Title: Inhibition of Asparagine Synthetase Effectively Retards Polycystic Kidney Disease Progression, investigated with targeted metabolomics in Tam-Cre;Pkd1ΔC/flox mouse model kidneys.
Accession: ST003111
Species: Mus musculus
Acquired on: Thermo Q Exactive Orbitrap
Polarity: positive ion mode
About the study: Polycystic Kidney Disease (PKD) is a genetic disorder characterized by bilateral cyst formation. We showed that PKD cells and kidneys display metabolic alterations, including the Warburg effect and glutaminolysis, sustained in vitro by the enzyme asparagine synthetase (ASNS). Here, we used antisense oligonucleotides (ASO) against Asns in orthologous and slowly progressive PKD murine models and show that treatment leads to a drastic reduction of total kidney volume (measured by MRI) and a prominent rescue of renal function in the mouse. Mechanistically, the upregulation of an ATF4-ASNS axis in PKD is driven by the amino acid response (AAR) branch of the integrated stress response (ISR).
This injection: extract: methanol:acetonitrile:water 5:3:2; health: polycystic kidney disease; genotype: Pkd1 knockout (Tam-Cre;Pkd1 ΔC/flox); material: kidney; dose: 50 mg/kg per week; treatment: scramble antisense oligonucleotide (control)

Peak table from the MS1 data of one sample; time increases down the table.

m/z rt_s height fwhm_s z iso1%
380.337 142 7.9e5 2 1 27
648.468 142 7.1e5 1 1 41
603.411 142 6.5e5 1 1 33
69.488 142 5.1e5 1 - -
424.363 142 3.4e5 2 1 21
646.453 142 2.7e5 1 - -
313.143 142 2.1e5 1 - -
422.348 142 1.1e5 2 - -
112.063 142 9.9e4 2 - -
313.235 142 1.6e6 2 1 17
604.442 142 1.5e6 1 1 37
559.384 142 1.0e6 1 1 34
308.280 142 9.8e5 2 1 19
291.253 142 9.0e5 2 1 17
97.076 142 8.7e5 6 - -
111.092 142 7.4e5 4 - -
602.427 142 5.9e5 1 - -
378.321 142 3.1e5 2 - -
70.065 142 2.8e5 1 - -
115.087 142 1.6e5 6 - -
657.447 142 1.1e5 3 - -
606.421 142 1.1e5 1 - -
86.060 142 9.8e4 16 - -
176.093 142 9.3e4 7 - -
329.209 142 6.6e4 1 - -
515.358 143 1.2e6 1 1 30
122.071 143 6.2e5 5 - -
558.400 143 5.9e5 1 1 37
98.071 143 4.2e5 3 - -
176.106 143 4.1e5 2 - -
136.087 143 3.4e5 9 - -
202.109 143 3.1e5 3 - -
107.061 143 3.1e5 1 - -
161.082 143 3.0e5 4 - -
174.090 143 2.3e5 2 - -
336.311 143 2.0e5 2 - -
109.076 143 1.9e5 2 - -
133.097 143 1.8e5 1 - -
334.295 143 1.5e5 2 - -
197.103 143 1.4e5 2 - -
562.395 143 1.3e5 1 - -
127.087 143 1.1e5 11 - -
111.075 143 9.5e4 11 - -
116.071 143 9.2e4 5 - -
94.053 143 8.2e4 4 - -
90.008 143 8.1e4 4 - -
762.505 143 7.8e4 3 - -
136.062 143 6.9e4 3 - -
72.068 143 6.6e4 3 - -
179.093 143 1.3e6 2 - -
163.098 143 1.3e6 2 1 10
95.061 143 5.8e5 5 - -
166.097 143 5.5e5 2 - -
100.063 143 5.1e5 1 - -
96.068 143 4.5e5 1 - -
85.040 143 4.2e5 4 - -
100.040 143 3.4e5 2 - -
96.056 143 3.1e5 5 - -
125.071 143 2.8e5 2 - -
160.074 143 2.7e5 1 - -
82.053 143 2.5e5 5 - -
135.079 143 2.3e5 4 - -
167.093 143 2.3e5 5 - -
108.068 143 2.3e5 4 - -
121.064 143 2.3e5 3 - -
72.044 143 2.2e5 2 - -
138.066 143 2.2e5 4 - -
154.097 143 2.0e5 3 - -
148.087 143 1.8e5 5 - -
117.066 143 1.7e5 14 - -
120.056 143 1.7e5 5 - -
200.093 143 1.6e5 3 - -
152.082 143 1.6e5 6 - -
149.095 143 1.4e5 4 - -
79.029 143 1.3e5 10 - -
165.077 143 1.3e5 4 - -
141.066 143 1.1e5 4 - -
177.077 143 1.1e5 5 - -
162.090 143 1.0e5 6 - -
144.066 143 9.4e4 2 - -
385.347 143 9.0e4 6 - -
642.772 143 8.8e4 4 3 95
514.374 143 1.5e6 1 1 22
221.154 143 1.9e5 2 - -
122.090 143 1.6e5 1 - -
190.109 143 1.5e5 4 - -
518.369 143 1.4e5 1 - -
71.060 143 1.4e5 4 - -
502.374 143 1.3e5 1 - -
112.087 143 7.3e5 2 - -
239.664 143 4.0e5 5 - -
151.098 143 3.8e5 8 - -
479.325 143 3.5e5 4 - -
155.129 143 3.4e5 4 - -
458.348 143 2.3e5 1 - -
150.103 143 2.1e5 3 - -
474.342 143 1.8e5 1 - -
101.108 143 1.6e5 5 - -
68.049 143 1.3e5 5 - -
180.124 143 1.2e5 5 - -
